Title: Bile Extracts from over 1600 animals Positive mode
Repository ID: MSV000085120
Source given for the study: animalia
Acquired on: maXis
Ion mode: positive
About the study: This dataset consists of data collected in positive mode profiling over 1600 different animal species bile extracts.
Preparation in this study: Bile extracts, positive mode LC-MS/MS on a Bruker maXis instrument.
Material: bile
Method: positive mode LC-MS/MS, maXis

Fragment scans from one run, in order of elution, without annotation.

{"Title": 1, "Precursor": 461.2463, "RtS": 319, "mz_array": [245.076, 177.056, 149.026, 239.159, 246.081, 133.100, 145.100, 105.072, 255.209, 159.122, 211.151, 145.062, 183.123, 241.193, 305.079, 107.083, 150.029, 126.023, 282.255, 213.173, 157.109, 240.168], "intensity_array": [999, 231, 214, 140, 109, 82, 72, 63, 56, 54, 53, 52, 49, 49, 46, 46, 46, 45, 44, 44, 43, 42]}

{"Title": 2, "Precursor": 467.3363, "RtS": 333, "mz_array": [353.245, 245.080, 395.287, 354.244, 245.158, 271.171, 413.302, 383.301, 335.235, 255.210, 253.196, 199.148, 159.116, 341.250, 227.145, 245.135, 201.161, 243.140, 211.150, 231.136, 396.293, 143.087], "intensity_array": [999, 772, 572, 366, 258, 247, 232, 207, 201, 200, 195, 160, 138, 138, 137, 133, 132, 132, 131, 125, 123, 118]}

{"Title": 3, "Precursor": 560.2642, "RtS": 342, "mz_array": [560.258, 464.290, 140.068, 273.108, 473.192, 337.074, 245.056, 355.201, 147.122, 383.324, 312.198, 203.139, 272.167, 142.074, 338.080, 178.005, 346.099, 263.052, 366.308, 156.081, 159.118, 274.091], "intensity_array": [999, 93, 80, 74, 73, 66, 64, 62, 57, 57, 55, 54, 51, 49, 48, 47, 47, 45, 45, 44, 44, 44]}

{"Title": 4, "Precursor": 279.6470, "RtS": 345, "mz_array": [184.072, 104.110, 228.978, 216.980, 190.964, 125.004, 240.089, 149.026, 167.024, 246.989, 244.030, 185.063, 191.081, 233.127, 258.042, 112.990, 131.002, 265.069, 149.002, 172.956, 117.064, 165.003], "intensity_array": [999, 632, 263, 194, 173, 135, 124, 113, 113, 110, 109, 100, 96, 96, 90, 88, 83, 75, 74, 67, 67, 66]}

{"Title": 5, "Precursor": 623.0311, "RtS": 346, "mz_array": [540.007, 623.030, 477.988, 558.016, 393.968, 475.994, 455.987, 415.972, 413.976, 331.954, 541.013, 351.959, 289.943, 299.123, 457.981, 353.957, 311.952, 125.993, 559.019, 333.947, 478.985, 287.947], "intensity_array": [999, 937, 424, 311, 229, 226, 174, 158, 141, 127, 124, 109, 91, 86, 78, 75, 67, 63, 61, 61, 58, 54]}

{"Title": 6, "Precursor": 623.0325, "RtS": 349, "mz_array": [623.034, 540.008, 477.988, 558.016, 393.967, 475.993, 455.985, 413.976, 331.953, 415.968, 541.011, 457.984, 351.955, 289.944, 353.955, 478.986, 291.939, 411.987, 290.931, 287.946, 269.937, 477.914], "intensity_array": [999, 934, 359, 265, 220, 192, 169, 139, 132, 123, 108, 85, 83, 77, 71, 61, 52, 50, 49, 49, 49, 47]}

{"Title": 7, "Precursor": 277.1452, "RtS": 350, "mz_array": [203.072, 185.061, 204.078, 149.024, 205.067, 203.013, 157.068, 186.064, 129.070, 142.060, 155.046, 205.100, 128.072, 233.124], "intensity_array": [999, 406, 115, 88, 60, 57, 56, 55, 50, 47, 46, 42, 36, 35]}

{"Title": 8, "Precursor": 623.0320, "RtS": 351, "mz_array": [540.005, 623.030, 477.989, 558.014, 475.992, 393.968, 455.988, 331.957, 541.008, 415.974, 413.974, 289.943, 457.990, 351.956, 353.948, 539.880, 248.984, 395.965, 373.966, 267.947, 125.996, 354.938], "intensity_array": [999, 982, 463, 334, 288, 231, 206, 148, 144, 143, 137, 79, 74, 72, 61, 59, 54, 49, 48, 46, 45, 44]}

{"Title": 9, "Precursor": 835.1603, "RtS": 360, "mz_array": [509.086, 509.588, 518.092, 364.061, 518.594, 373.067, 510.086, 355.055, 519.095, 529.597, 510.591, 530.104, 365.066, 512.093, 346.051], "intensity_array": [999, 573, 423, 336, 263, 225, 195, 106, 90, 74, 63, 53, 42, 39, 38]}

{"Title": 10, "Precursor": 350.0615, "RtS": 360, "mz_array": [350.066, 330.083, 231.068, 95.051, 159.088, 154.085], "intensity_array": [999, 324, 226, 212, 198, 181]}

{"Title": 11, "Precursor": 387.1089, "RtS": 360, "mz_array": [327.077, 328.080, 233.037, 251.047, 153.071, 152.065, 229.102], "intensity_array": [999, 174, 169, 99, 93, 43, 42]}

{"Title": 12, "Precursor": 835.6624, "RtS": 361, "mz_array": [509.085, 509.588, 518.092, 364.062, 518.594, 373.065, 510.088, 519.090, 355.056, 529.595, 530.103, 365.068, 346.054, 511.080, 510.587, 512.095, 374.069], "intensity_array": [999, 697, 477, 415, 306, 256, 248, 103, 102, 80, 63, 51, 51, 46, 37, 35, 31]}

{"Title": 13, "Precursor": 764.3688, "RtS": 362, "mz_array": [266.284, 438.295, 284.294, 420.286, 267.284, 439.298, 364.263, 155.012, 285.297, 421.291, 327.073, 440.305], "intensity_array": [999, 643, 317, 196, 189, 157, 105, 92, 67, 49, 36, 33]}

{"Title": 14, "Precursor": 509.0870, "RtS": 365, "mz_array": [184.075, 104.111, 327.071, 343.029, 328.082, 325.009, 185.113, 355.045, 364.070, 327.263, 344.034, 492.351, 185.076, 401.040, 373.048], "intensity_array": [999, 150, 109, 75, 55, 46, 44, 43, 40, 38, 38, 37, 36, 33, 32]}

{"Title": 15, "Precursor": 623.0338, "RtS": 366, "mz_array": [623.035, 540.006, 299.123, 477.989, 558.021, 475.992, 393.971, 455.988, 327.077, 413.973, 331.952, 349.055, 415.970, 541.008, 297.110, 353.953, 351.960, 559.026, 373.964, 269.944, 290.931, 245.935], "intensity_array": [999, 916, 512, 444, 337, 303, 266, 241, 181, 162, 159, 127, 126, 99, 83, 82, 80, 79, 71, 65, 65, 64]}

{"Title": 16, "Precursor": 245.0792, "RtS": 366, "mz_array": [212.965, 230.971, 194.951, 102.929, 190.961, 187.030, 102.915, 156.963, 107.053, 103.054, 128.076, 215.035, 138.948, 231.988, 120.941, 166.075, 214.984, 169.039], "intensity_array": [999, 933, 824, 491, 460, 364, 305, 272, 236, 234, 201, 180, 175, 163, 161, 161, 161, 158]}

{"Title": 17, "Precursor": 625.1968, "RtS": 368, "mz_array": [622.028, 299.124, 623.034, 540.009, 245.078, 349.058, 300.130, 393.972, 477.988, 413.980, 558.024, 455.990, 541.014, 415.972, 475.997, 331.950, 350.053], "intensity_array": [999, 524, 339, 190, 115, 90, 86, 67, 61, 59, 54, 53, 46, 45, 45, 35, 34]}

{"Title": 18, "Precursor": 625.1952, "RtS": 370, "mz_array": [622.028, 623.031, 299.125, 540.009, 477.987, 558.015, 245.080, 349.056, 475.997, 300.127, 541.012, 331.950, 455.983, 393.971, 415.977, 621.893, 351.967, 142.939], "intensity_array": [999, 352, 193, 187, 82, 73, 59, 56, 47, 44, 43, 42, 41, 39, 37, 34, 32, 30]}

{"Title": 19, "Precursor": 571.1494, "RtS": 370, "mz_array": [184.074, 245.078, 349.056, 511.281, 246.082, 104.108, 512.276, 258.108, 554.361, 263.074, 243.132, 124.997, 146.986, 327.079, 185.081, 397.315, 569.273, 350.059, 389.299, 569.199, 365.294, 105.086], "intensity_array": [999, 875, 219, 217, 196, 184, 85, 62, 57, 54, 50, 46, 45, 44, 43, 40, 40, 40, 37, 35, 35, 33]}

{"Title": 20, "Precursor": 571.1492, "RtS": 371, "mz_array": [245.082, 184.075, 511.271, 349.057, 104.113, 146.985, 246.084, 243.136, 512.285, 365.301, 513.289, 555.382, 167.145, 327.080, 249.163, 313.278, 367.064, 513.244, 350.077, 242.278, 511.348, 351.074], "intensity_array": [999, 667, 423, 304, 279, 238, 159, 137, 136, 120, 94, 67, 63, 62, 61, 60, 58, 57, 52, 50, 49, 48]}

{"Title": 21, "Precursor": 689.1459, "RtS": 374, "mz_array": [363.074, 349.058, 365.135, 364.078, 350.065, 342.100, 327.082, 341.093, 366.135, 381.081, 328.082], "intensity_array": [999, 734, 316, 249, 161, 53, 50, 49, 42, 40, 37]}

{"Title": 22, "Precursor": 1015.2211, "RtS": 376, "mz_array": [349.058, 363.075, 350.062, 364.078, 367.071, 362.999], "intensity_array": [999, 746, 219, 169, 69, 40]}

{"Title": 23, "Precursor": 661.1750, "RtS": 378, "mz_array": [335.121, 336.125, 299.125, 337.097, 349.058, 149.026, 277.147], "intensity_array": [999, 181, 130, 100, 97, 68, 41]}

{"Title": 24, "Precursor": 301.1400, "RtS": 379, "mz_array": [301.141, 271.085, 184.076, 190.966, 245.081, 167.024, 215.022, 125.002, 240.087, 134.977, 248.983, 203.034, 167.060, 172.954, 272.105, 131.029, 186.084, 135.124, 228.977, 217.058, 253.179, 281.092], "intensity_array": [999, 236, 142, 81, 70, 55, 51, 48, 46, 43, 41, 40, 40, 40, 37, 37, 37, 36, 36, 34, 34, 33]}

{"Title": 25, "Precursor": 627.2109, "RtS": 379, "mz_array": [301.140, 302.142, 349.058], "intensity_array": [999, 190, 150]}

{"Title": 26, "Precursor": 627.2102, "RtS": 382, "mz_array": [301.139, 302.143, 349.058], "intensity_array": [999, 167, 133]}

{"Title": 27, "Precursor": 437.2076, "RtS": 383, "mz_array": [297.064, 353.124, 315.073, 409.188, 241.002, 195.015, 427.071, 271.085, 371.005, 298.068, 204.020, 223.047, 259.009, 371.138, 389.015, 279.053, 354.128, 149.024, 283.084, 427.197, 222.991, 316.081], "intensity_array": [999, 491, 486, 379, 356, 344, 256, 250, 176, 168, 157, 154, 145, 137, 131, 121, 118, 117, 114, 86, 85, 78]}

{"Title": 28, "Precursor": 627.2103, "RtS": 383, "mz_array": [301.140, 302.143, 349.059], "intensity_array": [999, 176, 168]}

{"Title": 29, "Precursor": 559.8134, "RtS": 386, "mz_array": [240.101, 506.362, 297.062, 104.110, 184.072, 353.130, 420.738, 507.361, 271.088, 315.073, 477.230, 495.237, 421.239, 359.249, 429.745, 291.168, 430.244, 270.141, 215.044, 341.228, 296.061, 241.005], "intensity_array": [999, 737, 540, 498, 492, 466, 407, 249, 243, 221, 212, 202, 175, 167, 151, 126, 120, 117, 108, 103, 101, 96]}

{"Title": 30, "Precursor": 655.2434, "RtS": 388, "mz_array": [301.140, 377.090, 302.141, 327.078, 378.100, 328.079], "intensity_array": [999, 338, 188, 167, 51, 38]}

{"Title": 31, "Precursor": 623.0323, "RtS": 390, "mz_array": [301.140, 327.078, 623.034, 540.004, 477.992, 475.995, 558.018, 328.079, 349.059, 149.025, 393.972, 455.986, 331.958, 283.018, 415.969, 413.979, 541.006, 457.977, 395.966, 289.943, 205.087, 351.959], "intensity_array": [999, 905, 551, 542, 239, 198, 177, 156, 123, 115, 109, 103, 91, 86, 80, 80, 77, 55, 50, 49, 45, 43]}

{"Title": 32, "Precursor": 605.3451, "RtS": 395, "mz_array": [327.192, 328.195, 301.140, 315.156, 329.190, 302.149], "intensity_array": [999, 198, 181, 140, 52, 35]}

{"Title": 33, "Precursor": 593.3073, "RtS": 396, "mz_array": [315.155, 301.140, 316.158, 302.143, 245.079], "intensity_array": [999, 498, 183, 95, 48]}

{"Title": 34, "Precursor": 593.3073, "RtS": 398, "mz_array": [315.155, 301.140, 316.159, 302.143, 245.076, 317.161], "intensity_array": [999, 472, 183, 100, 55, 34]}

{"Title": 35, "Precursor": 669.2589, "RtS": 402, "mz_array": [301.140, 391.105, 392.108, 302.142, 327.077], "intensity_array": [999, 751, 130, 127, 56]}

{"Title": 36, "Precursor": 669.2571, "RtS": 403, "mz_array": [301.139, 391.108, 302.143, 392.110, 327.077], "intensity_array": [999, 706, 223, 194, 136]}

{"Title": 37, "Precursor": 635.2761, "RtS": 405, "mz_array": [309.204, 301.149, 349.059, 184.079, 310.202, 184.053, 354.194, 355.189, 355.270, 297.072, 194.089, 226.942, 307.226, 309.102, 221.142, 328.059, 424.926, 327.083, 188.151, 243.095, 320.069, 351.055], "intensity_array": [999, 376, 215, 179, 151, 97, 90, 85, 79, 74, 74, 69, 68, 62, 58, 58, 56, 53, 51, 51, 51, 51]}

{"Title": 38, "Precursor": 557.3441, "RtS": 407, "mz_array": [301.142, 279.193, 302.146, 280.191, 501.283, 271.087, 184.069, 226.951, 355.321, 265.068, 303.140, 342.169], "intensity_array": [999, 740, 130, 105, 66, 58, 43, 37, 34, 32, 32, 32]}

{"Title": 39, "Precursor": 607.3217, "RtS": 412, "mz_array": [329.171, 301.140, 330.177, 245.078, 302.143, 331.177], "intensity_array": [999, 521, 179, 86, 78, 32]}

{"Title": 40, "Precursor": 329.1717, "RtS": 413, "mz_array": [233.038, 327.077, 251.047, 153.070, 152.063, 215.028, 228.095, 229.100, 234.038, 168.057, 252.049, 169.067, 171.084, 154.075, 175.015, 327.010, 309.070, 227.078], "intensity_array": [999, 943, 576, 483, 421, 268, 225, 158, 149, 90, 84, 80, 68, 66, 65, 47, 34, 32]}

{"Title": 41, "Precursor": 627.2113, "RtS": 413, "mz_array": [301.140, 302.142, 349.059], "intensity_array": [999, 210, 141]}

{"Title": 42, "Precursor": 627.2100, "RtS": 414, "mz_array": [301.140, 302.142, 349.059], "intensity_array": [999, 193, 152]}

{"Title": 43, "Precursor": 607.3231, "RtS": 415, "mz_array": [329.170, 301.141, 330.170, 245.079, 302.148, 329.241, 327.203, 200.949, 327.240, 184.071, 331.185, 135.005, 315.065, 302.108], "intensity_array": [999, 622, 158, 121, 90, 64, 55, 53, 51, 50, 35, 34, 33, 32]}

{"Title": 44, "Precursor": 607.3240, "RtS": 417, "mz_array": [329.169, 301.142, 245.081, 327.197, 330.175, 302.146, 165.091, 329.252, 184.071, 200.958, 279.212, 331.213, 303.143, 165.037, 124.022], "intensity_array": [999, 591, 209, 182, 181, 131, 83, 69, 55, 52, 44, 40, 38, 35, 31]}

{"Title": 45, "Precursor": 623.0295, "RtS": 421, "mz_array": [623.029, 540.004, 301.137, 477.987, 558.011, 393.970, 475.993, 413.978, 455.984, 184.072, 331.953, 327.077, 351.960, 541.012, 349.055, 415.975, 287.948, 457.984, 289.939, 349.968, 395.966, 353.959], "intensity_array": [999, 951, 880, 407, 342, 333, 228, 200, 198, 186, 169, 147, 137, 124, 109, 97, 80, 75, 72, 69, 62, 62]}

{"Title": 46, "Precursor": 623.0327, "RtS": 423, "mz_array": [540.005, 623.032, 301.141, 477.991, 184.075, 558.015, 475.991, 393.969, 455.989, 343.186, 331.956, 413.976, 327.080, 415.973, 351.959, 541.005, 349.056, 125.995, 457.985, 289.937, 373.964, 329.952], "intensity_array": [999, 852, 847, 443, 415, 411, 239, 210, 187, 185, 179, 163, 154, 144, 125, 125, 92, 88, 85, 82, 62, 60]}

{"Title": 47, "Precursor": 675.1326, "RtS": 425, "mz_array": [184.075, 349.059, 350.062, 301.142, 200.952, 349.002, 126.021, 351.059, 397.242, 395.219, 207.090, 235.175, 444.245, 243.218, 128.031, 350.000, 286.123, 347.178, 611.330, 104.105, 399.288, 244.973], "intensity_array": [999, 860, 173, 137, 111, 109, 53, 50, 50, 49, 42, 41, 39, 38, 37, 37, 36, 36, 36, 35, 35, 34]}

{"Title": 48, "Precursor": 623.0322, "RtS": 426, "mz_array": [540.007, 301.140, 623.031, 343.187, 558.014, 477.989, 393.971, 455.987, 475.995, 413.978, 184.073, 344.190, 415.975, 327.077, 541.003, 349.055, 457.980, 351.961, 302.141, 331.949, 477.925, 289.949], "intensity_array": [999, 994, 860, 715, 340, 323, 213, 199, 195, 187, 171, 139, 133, 132, 106, 104, 91, 87, 87, 82, 71, 55]}

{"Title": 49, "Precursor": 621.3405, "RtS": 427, "mz_array": [343.187, 301.141, 540.009, 344.187, 302.143, 327.079, 477.989, 558.017, 184.072, 393.970, 541.010], "intensity_array": [999, 524, 313, 183, 100, 96, 84, 82, 65, 48, 31]}

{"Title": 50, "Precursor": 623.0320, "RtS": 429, "mz_array": [540.003, 623.032, 301.140, 343.188, 477.985, 558.014, 393.964, 475.991, 327.079, 455.981, 331.952, 413.971, 541.006, 415.975, 184.075, 351.955, 457.980, 349.054, 245.079, 567.338, 302.145, 269.939], "intensity_array": [999, 867, 818, 431, 421, 294, 233, 230, 158, 153, 150, 142, 133, 130, 125, 101, 95, 87, 86, 86, 71, 61]}

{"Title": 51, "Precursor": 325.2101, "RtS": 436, "mz_array": [233.037, 251.045, 153.071, 152.063, 229.102, 228.094, 215.025, 168.057, 153.049, 169.064, 309.069, 227.090, 252.052, 171.084, 234.043, 187.027, 153.023], "intensity_array": [999, 608, 507, 381, 263, 239, 227, 95, 95, 92, 63, 53, 49, 47, 37, 32, 30]}

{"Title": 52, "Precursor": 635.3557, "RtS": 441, "mz_array": [357.202, 301.138, 245.077, 358.204, 307.221, 302.149, 308.218, 226.952, 246.091, 171.008, 359.206, 184.075, 355.237, 189.015, 349.067, 246.048, 301.062, 273.026, 299.182, 355.166, 186.075, 247.098], "intensity_array": [999, 928, 649, 243, 239, 204, 117, 100, 92, 77, 66, 64, 50, 40, 36, 35, 35, 33, 33, 33, 32, 31]}

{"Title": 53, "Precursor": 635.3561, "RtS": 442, "mz_array": [357.203, 301.140, 245.082, 358.206, 307.225, 302.150, 308.235, 359.217, 246.087, 303.148, 355.228, 356.278, 245.034, 355.159, 321.150], "intensity_array": [999, 590, 343, 238, 224, 93, 54, 49, 41, 40, 40, 40, 37, 35, 31]}

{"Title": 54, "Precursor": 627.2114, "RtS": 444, "mz_array": [301.141, 302.144, 349.061, 350.064], "intensity_array": [999, 192, 163, 41]}

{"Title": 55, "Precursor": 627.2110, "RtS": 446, "mz_array": [301.140, 302.143, 349.059, 350.059, 351.223, 624.040], "intensity_array": [999, 194, 135, 43, 33, 31]}

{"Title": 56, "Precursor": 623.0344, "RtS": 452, "mz_array": [540.002, 623.034, 558.017, 477.988, 393.971, 301.140, 475.994, 455.987, 413.980, 331.956, 415.963, 351.961, 289.945, 478.980, 541.012, 287.950, 494.003, 333.936, 457.978, 309.951, 311.952, 395.964], "intensity_array": [999, 809, 358, 352, 297, 292, 214, 182, 151, 141, 130, 97, 89, 78, 78, 72, 69, 64, 63, 58, 57, 56]}

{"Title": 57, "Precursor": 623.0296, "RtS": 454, "mz_array": [623.030, 540.008, 301.137, 477.987, 393.966, 558.009, 455.990, 475.995, 413.976, 415.970, 541.010, 331.951, 351.959, 247.934, 457.980, 245.935, 269.936, 349.055, 327.079, 204.976, 289.935, 373.957], "intensity_array": [999, 981, 396, 381, 328, 313, 234, 219, 186, 171, 153, 149, 121, 104, 97, 91, 91, 80, 73, 73, 71, 67]}

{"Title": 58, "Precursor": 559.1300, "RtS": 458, "mz_array": [559.131, 301.056, 357.069, 225.048, 356.066, 226.045, 358.073, 299.057, 227.039, 300.061, 224.058], "intensity_array": [999, 13, 12, 8, 8, 7, 7, 7, 6, 6, 6]}

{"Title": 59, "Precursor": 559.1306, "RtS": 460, "mz_array": [559.129, 225.064, 357.071, 358.058, 227.034, 158.971, 226.044, 286.008, 285.005, 485.097, 356.073, 300.043, 286.997, 300.068, 154.987], "intensity_array": [999, 16, 13, 11, 11, 9, 8, 8, 8, 8, 7, 7, 6, 6, 5]}

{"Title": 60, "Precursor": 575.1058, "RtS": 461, "mz_array": [301.138, 184.078, 355.192, 104.108, 125.006, 355.163, 149.027, 515.345, 184.028, 205.082, 342.171, 245.081, 302.140, 531.334, 300.997, 447.122, 126.026, 105.075, 150.034, 159.058, 226.956, 296.255], "intensity_array": [999, 245, 189, 166, 98, 95, 80, 77, 69, 67, 67, 66, 62, 43, 38, 37, 36, 35, 35, 35, 35, 35]}

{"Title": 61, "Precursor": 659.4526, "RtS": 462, "mz_array": [301.139, 184.074, 302.144, 381.282, 200.955, 333.236, 184.043, 185.083, 369.351, 384.271, 383.245, 336.254, 379.312, 95.089, 215.057, 125.002, 383.179, 349.044, 226.946], "intensity_array": [999, 621, 210, 79, 71, 70, 61, 59, 53, 51, 50, 47, 46, 45, 43, 41, 41, 39, 39]}

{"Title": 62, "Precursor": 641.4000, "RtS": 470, "mz_array": [301.140, 363.249, 251.128, 139.002, 364.245, 302.140, 174.956, 200.963, 365.252, 363.180, 315.151, 583.386, 274.095, 135.007, 158.964, 583.320, 437.401, 358.338, 264.262, 282.276, 231.026, 164.990], "intensity_array": [999, 591, 283, 142, 140, 125, 66, 57, 49, 46, 41, 40, 39, 38, 38, 36, 35, 34, 33, 33, 32, 32]}

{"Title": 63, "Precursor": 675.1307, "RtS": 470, "mz_array": [184.074, 349.054, 200.955, 350.050, 397.276, 397.258, 301.128, 336.932, 398.275, 185.082, 184.014], "intensity_array": [999, 221, 173, 68, 60, 51, 45, 43, 37, 36, 30]}
